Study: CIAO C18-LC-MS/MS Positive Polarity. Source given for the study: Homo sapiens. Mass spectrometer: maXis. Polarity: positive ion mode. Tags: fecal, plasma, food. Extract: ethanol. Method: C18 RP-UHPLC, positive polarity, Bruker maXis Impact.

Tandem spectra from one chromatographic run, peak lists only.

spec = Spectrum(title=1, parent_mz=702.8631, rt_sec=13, mz_array=[644.0125,382.7681,280.0944,268.8453,266.8499,264.8519,258.8169,256.8192,254.8232,218.9193,216.9218,208.8911,206.8932,203.0519,198.8605,196.8647,191.0392,80.9485], intensity_array=[35.9,21.3,21.0,22.6,26.9,45.0,28.5,44.4,42.8,30.8,100.0,47.9,70.6,92.9,29.4,19.0,38.7,18.1])

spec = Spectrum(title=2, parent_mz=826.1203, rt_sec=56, mz_array=[624.0342,623.0326,622.0282,209.0782,205.0960,189.0749,188.0697,159.0888], intensity_array=[2.3,10.7,100.0,3.0,11.6,2.8,31.6,2.1])

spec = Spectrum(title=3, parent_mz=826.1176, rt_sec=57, mz_array=[624.0313,623.0332,622.0292,209.0777,205.0960,189.0750,188.0704], intensity_array=[2.2,16.3,100.0,2.0,9.6,2.6,28.8])

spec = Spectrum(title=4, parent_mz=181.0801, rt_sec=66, mz_array=[139.0056,125.0535,124.0502,123.0798,105.0673,97.9704,96.0568,77.0388,69.0440], intensity_array=[4.6,5.7,100.0,22.8,4.2,12.1,10.1,4.0,3.3])

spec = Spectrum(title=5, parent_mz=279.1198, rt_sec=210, mz_array=[279.1205,222.0295,221.1165,181.0251,180.0203,177.0883,163.0705,152.0263,145.1037,123.0802,121.0843,120.0803,111.0423,109.1012,103.0530,93.0686,77.0396], intensity_array=[5.3,4.3,3.8,4.2,29.4,4.0,3.2,4.7,2.9,3.8,15.0,100.0,2.7,2.8,15.3,3.9,2.7])

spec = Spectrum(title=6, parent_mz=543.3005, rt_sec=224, mz_array=[541.2618,313.1522,311.1488,295.1509,295.1138,283.1143,281.1377,279.1225,267.1178,209.0776,197.0791,181.0827,177.1189,166.0843,155.0693,133.0868,123.0393,120.0794], intensity_array=[100.0,14.6,7.4,5.3,10.2,6.4,6.9,7.4,8.9,15.3,14.6,5.7,5.7,5.5,8.1,14.7,5.6,23.2])

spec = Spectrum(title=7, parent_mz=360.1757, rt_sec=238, mz_array=[360.1748,357.6704,331.1727,277.0902,252.0826,210.0820,197.0817,149.0993,123.0810,123.0417,113.0598,99.0434,97.1024,97.0643], intensity_array=[100.0,49.3,57.4,36.4,28.3,30.9,42.3,31.6,61.8,34.9,32.3,40.1,27.9,30.9])

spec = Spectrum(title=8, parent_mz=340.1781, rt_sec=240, mz_array=[340.1736,277.0931,251.1597,233.0706,209.0769,187.0250,183.0625,181.0827,179.1065,169.0861,165.0911,145.0168,139.0060,123.0800,97.0646], intensity_array=[26.9,16.5,19.1,18.7,100.0,19.3,48.3,61.1,20.2,19.1,25.0,17.3,26.3,42.6,37.1])

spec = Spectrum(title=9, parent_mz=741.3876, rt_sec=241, mz_array=[741.3875], intensity_array=[100.0])

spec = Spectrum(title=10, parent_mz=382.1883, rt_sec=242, mz_array=[382.1884,379.6799,277.0940,251.1237,251.0801,247.0823,237.1066,227.0594,209.0778,193.0851,181.0818,179.0693,123.0802,123.0409,111.0807,99.0437,89.0569,87.0447], intensity_array=[100.0,10.4,9.4,9.3,10.3,9.4,12.1,11.0,16.5,11.5,14.4,10.4,16.1,27.1,16.6,9.9,10.1,9.5])

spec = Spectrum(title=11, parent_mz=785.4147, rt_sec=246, mz_array=[785.4139,329.1595,133.0856,123.0408], intensity_array=[100.0,0.6,0.6,0.5])

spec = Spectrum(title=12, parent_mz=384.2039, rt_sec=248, mz_array=[384.2021,381.6984,295.1158,255.1220,233.0674,215.0551,211.0945,209.0803,197.0779,193.0842,189.0376,183.0642,177.1145,133.0846,123.0794,115.0755,111.0430,89.0597], intensity_array=[100.0,12.2,9.6,16.8,16.8,9.6,9.1,19.2,13.3,10.2,9.8,9.6,10.8,14.0,25.8,10.8,17.1,25.7])

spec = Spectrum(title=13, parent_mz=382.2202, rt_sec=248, mz_array=[277.0949,267.1230,255.1217,255.0562,240.1081,239.0938,233.0712,209.0764,189.0433,181.0814,177.1124,145.0168,139.0068,123.0801,123.0411,90.0611,89.0598], intensity_array=[32.1,35.0,42.5,27.8,40.0,32.1,51.4,100.0,28.6,33.2,27.1,35.4,37.9,53.6,28.2,27.8,84.3])

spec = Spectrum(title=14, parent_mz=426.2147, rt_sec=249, mz_array=[426.2148,423.7122,423.2041,419.2228,402.1931,393.2027,391.1985,349.1831,347.1666,305.1562,267.1205,260.1083,237.1128,233.0670,209.0778,189.0453,133.0840,99.0434], intensity_array=[100.0,4.0,4.7,2.8,2.1,3.0,4.5,3.5,3.8,2.8,3.2,2.6,2.0,2.4,2.8,2.5,2.8,2.3])

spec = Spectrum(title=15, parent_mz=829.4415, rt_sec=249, mz_array=[829.4398,809.4750,431.1889,281.1370,131.0698], intensity_array=[100.0,0.6,1.1,0.6,0.7])

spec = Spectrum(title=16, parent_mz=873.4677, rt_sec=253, mz_array=[873.4669,503.1487,494.2377,493.2231,489.2313,357.1473,197.0768,133.0821], intensity_array=[100.0,0.8,0.8,0.9,1.0,1.2,1.7,0.8])

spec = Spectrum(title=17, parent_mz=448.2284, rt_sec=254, mz_array=[448.2276,445.7235,445.2167,437.2276,391.1918,347.1713,281.1380,277.0980,253.0729,251.1230,251.0827,233.0774,209.0775,197.0751,139.0101,123.0815,99.0395,89.0596], intensity_array=[100.0,8.2,11.5,5.2,4.2,3.7,3.7,5.4,6.4,3.9,9.6,7.1,4.8,3.9,3.8,10.6,4.2,7.0])

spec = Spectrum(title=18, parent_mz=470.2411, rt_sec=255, mz_array=[470.2403,467.7370,467.2326,437.2340,435.2182,393.2096,391.1956,349.1838,331.1725,281.1381,267.1246,237.1103,209.0776,189.0424,181.0832,133.0867,99.0428,89.0601], intensity_array=[100.0,4.9,6.5,2.2,2.0,2.7,1.9,1.9,1.5,1.5,2.6,2.0,4.7,1.5,1.7,1.9,2.1,1.5])

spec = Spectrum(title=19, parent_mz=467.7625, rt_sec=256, mz_array=[437.2333,435.2164,393.2093,391.1911,349.1827,347.1647,303.1146,295.1116,283.1140,279.1199,267.1251,253.1042,249.1074,209.0792,133.0862,99.0437,89.0592,87.0447], intensity_array=[56.7,100.0,59.9,83.9,49.4,83.3,43.9,38.9,43.9,63.7,62.5,41.8,50.6,87.4,67.2,50.3,71.0,89.2])

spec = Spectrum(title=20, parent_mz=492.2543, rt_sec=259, mz_array=[492.2545,490.2439,489.7422,489.2465,437.2366,435.2216,393.2151,391.1930,349.1795,237.1086,205.0855,197.0779,181.0822,179.0669,169.0852,153.0910,123.0419,121.0634], intensity_array=[100.0,3.3,6.7,8.1,2.7,2.5,2.3,3.4,2.5,3.0,2.9,4.5,3.4,2.9,2.4,2.5,8.2,4.2])

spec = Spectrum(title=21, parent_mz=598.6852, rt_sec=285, mz_array=[437.2391,323.1442,309.1600,309.1307,295.1515,295.1107,267.1191,237.1101,209.0772,181.0847,177.1104,155.0712,137.0592,133.0847,123.0423,90.0638,89.0606,87.0442], intensity_array=[15.7,21.5,12.1,14.8,14.0,20.9,15.0,17.7,54.8,11.2,25.3,11.2,27.0,100.0,26.0,12.9,87.8,25.1])

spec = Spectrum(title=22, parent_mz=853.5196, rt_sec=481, mz_array=[853.5120,851.0060,310.2806,309.2793,255.1214,237.1084,221.1154,209.0774,197.0768,193.0814,184.0733,181.0821,177.1117,139.0738,137.0559,133.0853,123.0793,123.0413], intensity_array=[100.0,9.1,11.2,67.6,9.2,8.5,7.1,10.9,8.0,8.0,13.9,8.3,8.3,8.2,7.2,15.6,8.9,12.2])

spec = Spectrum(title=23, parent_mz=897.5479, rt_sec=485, mz_array=[897.5400,895.5292,895.1767,895.0439,310.2816,309.2793,253.1044,237.1095,195.0991,184.0724,181.0825,177.1136,137.0577,133.0856,123.0427,113.0593,97.0638,89.0599], intensity_array=[100.0,6.3,12.7,8.6,11.3,67.9,6.8,8.0,6.1,6.7,9.0,6.5,6.3,13.2,10.8,6.4,6.3,7.7])

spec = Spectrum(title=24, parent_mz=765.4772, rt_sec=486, mz_array=[623.5028,403.1928,310.2809,309.2779,269.1346,255.1216,237.1065,235.1280,209.0798,185.0777,184.0728,183.0587,181.0822,179.0667,137.0574,133.0848,123.0801,123.0417], intensity_array=[3.9,4.7,8.6,37.5,4.0,4.6,4.6,4.0,4.9,8.5,100.0,4.1,4.4,4.7,6.2,6.5,4.9,10.0])

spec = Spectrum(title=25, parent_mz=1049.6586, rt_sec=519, mz_array=[1049.6621,1047.5370,622.0294,569.2855,533.2480,369.1837,310.2851,309.2776,267.1219,253.1034,197.0782,195.0989,184.0749,181.0825,165.0904,137.0556,123.0406,99.0448], intensity_array=[100.0,2.0,4.5,2.2,1.9,2.0,2.7,3.8,1.9,2.4,3.8,2.2,2.0,2.1,3.0,2.3,3.9,1.9])

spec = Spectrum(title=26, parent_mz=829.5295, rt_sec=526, mz_array=[829.5306,649.5055,425.2126,399.1980,309.2769,283.1169,267.1211,237.1086,209.0767,197.0784,195.1004,185.0761,184.0726,181.0835,165.0873,137.0565,123.0799,123.0418], intensity_array=[51.1,4.1,3.2,3.6,2.9,3.3,3.2,3.5,3.9,4.2,3.3,5.8,100.0,4.6,3.0,4.6,3.3,6.1])

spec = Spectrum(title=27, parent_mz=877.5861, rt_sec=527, mz_array=[877.5847,875.5601,874.5606,873.5573,459.2191,443.2245,309.2786,255.1186,237.1073,223.0938,209.0791,195.0987,193.0807,184.0723,181.0833,137.0583,123.0787,123.0411], intensity_array=[100.0,2.4,6.0,2.3,2.1,2.4,2.2,2.0,2.1,3.2,2.0,2.1,2.1,10.7,2.3,2.6,2.1,5.0])

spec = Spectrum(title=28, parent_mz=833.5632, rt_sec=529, mz_array=[833.5599,830.5361,649.5168,459.2177,255.1209,209.0782,185.0778,184.0728,181.0828,146.9806,124.9991], intensity_array=[60.7,3.0,3.7,2.5,2.4,3.4,4.0,100.0,2.3,2.1,2.0])

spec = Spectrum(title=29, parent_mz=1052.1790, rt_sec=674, mz_array=[1052.1771,1050.5664,1049.7178,1049.2115,622.0268,569.4019,311.2816,310.2820,309.2780,283.2601,265.2504,181.0844,177.1128,137.0569,133.0835,123.0811,97.0660,89.0594], intensity_array=[100.0,1.5,2.7,1.5,10.8,2.1,1.8,8.9,43.2,2.4,1.6,1.4,2.3,1.6,3.9,1.9,1.5,2.0])

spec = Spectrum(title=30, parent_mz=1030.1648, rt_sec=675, mz_array=[1030.1650,1027.6744,701.4865,622.0173,481.2633,393.2084,311.2840,310.2812,309.2774,283.2617,211.0937,195.0988,181.0822,177.1120,139.0744,133.0835,131.0706,123.0792], intensity_array=[100.0,2.5,1.5,2.2,1.6,1.4,2.0,10.8,44.0,1.4,1.4,1.6,1.8,1.7,1.6,1.7,1.5,1.5])
